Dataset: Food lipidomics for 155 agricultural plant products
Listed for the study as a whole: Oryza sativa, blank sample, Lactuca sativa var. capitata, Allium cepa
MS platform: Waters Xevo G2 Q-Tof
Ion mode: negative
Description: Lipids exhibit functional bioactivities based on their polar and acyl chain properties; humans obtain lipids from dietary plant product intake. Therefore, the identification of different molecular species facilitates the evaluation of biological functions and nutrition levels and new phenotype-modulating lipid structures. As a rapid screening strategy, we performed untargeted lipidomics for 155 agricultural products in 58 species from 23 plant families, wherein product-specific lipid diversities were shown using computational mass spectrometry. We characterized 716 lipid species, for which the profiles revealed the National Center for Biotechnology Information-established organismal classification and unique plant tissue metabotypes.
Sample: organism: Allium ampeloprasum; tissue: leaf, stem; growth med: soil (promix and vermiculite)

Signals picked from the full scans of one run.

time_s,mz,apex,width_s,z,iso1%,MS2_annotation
195,597.392,1.2e3,4,-,-,
195,764.455,1.2e3,5,-,-,
196,607.421,5.9e3,4,1,37,
196,180.840,9.2e2,13,-,-,
197,813.483,7.2e3,4,1,50,
197,736.493,1.5e3,4,1,52,
197,665.421,8.1e2,4,-,-,
199,759.481,1.7e4,4,1,43,
199,765.471,4.6e3,4,-,-,
199,857.445,1.6e3,3,-,-,
200,283.263,1.6e3,3,-,-,
200,824.544,1.7e3,6,-,-,
202,801.480,9.0e2,5,-,-,
202,839.498,5.1e4,4,1,52,
203,621.437,3.1e4,6,1,42,
203,611.409,4.9e3,5,1,43,
203,855.502,3.8e3,6,1,49,
206,813.485,3.0e3,4,1,34,
207,730.508,6.3e3,4,-,-,
207,720.483,4.3e3,3,-,-,
207,844.489,1.2e3,4,-,-,
207,738.509,8.7e3,4,-,-,
207,829.492,1.9e3,6,-,-,
208,767.486,2.0e3,5,-,-,
208,800.546,1.9e3,5,1,39,
208,914.465,9.8e2,6,-,-,
209,815.498,1.6e5,6,1,49,
209,971.550,1.2e3,6,-,-,
211,981.579,2.2e5,7,1,57,
211,935.574,1.8e4,7,1,57,
211,1095.555,1.9e3,7,-,-,
211,999.572,1.6e3,6,-,-,
211,997.589,9.3e2,8,-,-,
213,741.473,1.0e5,8,-,-,
213,831.502,1.4e4,6,1,41,PI 34:3; C43H77O13P [M-H]-
213,1486.964,5.6e3,7,-,-,
213,998.563,8.4e2,8,-,-,
217,743.488,1.5e5,11,1,48,C40H72O10P-
217,1488.983,2.3e4,5,1,45,
217,822.532,9.6e3,7,1,44,PC 36:6; C44H76NO8P [M+HCOO]-
